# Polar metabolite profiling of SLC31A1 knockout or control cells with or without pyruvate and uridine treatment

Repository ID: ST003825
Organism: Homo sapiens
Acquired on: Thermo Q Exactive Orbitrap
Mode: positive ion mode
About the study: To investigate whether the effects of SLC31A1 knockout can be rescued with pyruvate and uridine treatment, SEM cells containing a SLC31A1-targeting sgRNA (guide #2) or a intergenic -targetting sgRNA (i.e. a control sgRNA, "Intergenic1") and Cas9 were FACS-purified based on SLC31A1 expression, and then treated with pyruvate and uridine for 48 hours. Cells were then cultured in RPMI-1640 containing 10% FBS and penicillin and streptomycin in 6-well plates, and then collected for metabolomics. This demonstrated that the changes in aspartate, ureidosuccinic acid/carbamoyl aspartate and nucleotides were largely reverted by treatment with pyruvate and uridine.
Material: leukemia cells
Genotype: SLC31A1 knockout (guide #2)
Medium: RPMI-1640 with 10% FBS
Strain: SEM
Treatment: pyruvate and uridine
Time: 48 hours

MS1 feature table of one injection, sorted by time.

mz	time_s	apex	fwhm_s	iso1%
318.081	635	7.1e4	71	-
292.066	635	6.8e4	52	-
287.039	635	6.7e4	27	-
290.087	635	6.3e4	47	-
168.011	635	6.3e4	14	-
367.069	635	5.2e4	47	-
243.061	635	5.1e4	9	-
503.102	635	4.8e4	11	-
323.079	635	4.2e4	14	-
170.045	635	4.0e4	21	-
150.055	635	3.9e4	45	-
297.060	635	3.7e4	29	-
367.097	636	2.9e5	58	-
338.071	636	2.6e5	26	-
261.060	636	2.2e5	26	-
264.071	636	2.1e5	42	-
319.063	636	2.0e5	42	-
448.119	636	2.0e5	36	-
167.034	636	1.5e5	23	-
349.087	636	1.5e5	30	-
334.076	636	1.4e5	17	-
348.074	636	1.3e5	8	-
373.075	636	1.2e5	65	-
265.055	636	1.1e5	15	-
357.081	636	1.1e5	96	-
213.039	636	1.1e5	21	-
205.082	636	9.2e4	15	-
225.039	636	8.2e4	21	-
139.039	636	6.8e4	30	-
211.024	636	6.5e4	17	-
423.123	636	6.0e4	62	-
388.086	636	5.8e4	79	-
137.023	636	5.0e4	36	-
195.029	636	4.9e4	39	-
384.112	636	4.7e4	24	-
403.097	636	4.4e4	23	-
442.062	638	4.0e5	14	15
276.071	638	3.3e5	41	11
275.040	638	3.2e5	14	-
411.112	638	2.9e5	18	-
219.050	638	2.4e5	11	-
350.070	638	2.3e5	59	-
433.094	638	1.6e5	44	-
447.017	638	1.3e5	12	-
441.065	638	1.1e5	18	-
224.076	638	1.0e5	71	-
345.080	638	8.0e4	65	-
185.044	638	6.7e4	23	-
173.044	638	5.8e4	18	-
299.038	638	5.0e4	14	-
303.070	638	4.8e4	67	-
422.091	638	4.7e4	11	-
392.968	638	4.5e4	11	-
295.084	638	4.2e4	35	-
231.061	638	3.7e4	8	-
428.073	639	1.7e5	14	-
277.055	639	1.2e5	39	-
175.071	639	8.7e4	15	-
246.985	639	8.5e4	14	-
476.033	639	7.3e4	8	-
300.092	639	7.0e4	47	-
346.123	639	6.0e4	14	-
327.070	639	5.7e4	18	-
496.110	639	5.5e4	11	-
340.113	639	4.3e4	14	-
336.103	639	3.9e4	15	-
158.045	639	3.7e4	9	-
387.064	641	2.8e5	30	-
258.061	641	1.8e5	29	-
282.082	641	1.1e5	18	-
201.040	641	1.1e5	18	-
438.135	641	7.7e4	14	-
348.091	641	7.6e4	61	-
215.066	641	7.5e4	36	-
361.075	641	6.8e4	65	-
486.125	641	6.6e4	17	-
259.056	641	6.3e4	24	-
389.081	641	5.8e4	9	-
241.067	641	5.7e4	39	-
216.087	641	5.2e4	11	-
351.031	641	5.1e4	8	-
328.076	641	4.4e4	18	-
315.070	641	4.3e4	30	-
330.102	642	4.0e5	14	-
335.058	642	3.6e5	14	-
273.037	642	9.1e4	12	-
216.050	642	5.7e4	27	-
279.090	642	5.2e4	53	-
301.065	642	4.5e4	21	-
506.112	642	4.0e4	23	-
589.043	644	3.1e5	14	17
128.034	644	2.9e5	20	-
141.018	644	2.8e5	17	-
295.065	644	2.7e5	12	-
381.082	644	2.1e5	23	-
331.076	644	1.4e5	30	-
313.066	644	1.4e5	24	-
567.060	644	1.4e5	14	-
317.060	644	1.2e5	21	-
734.058	644	6.9e4	11	-
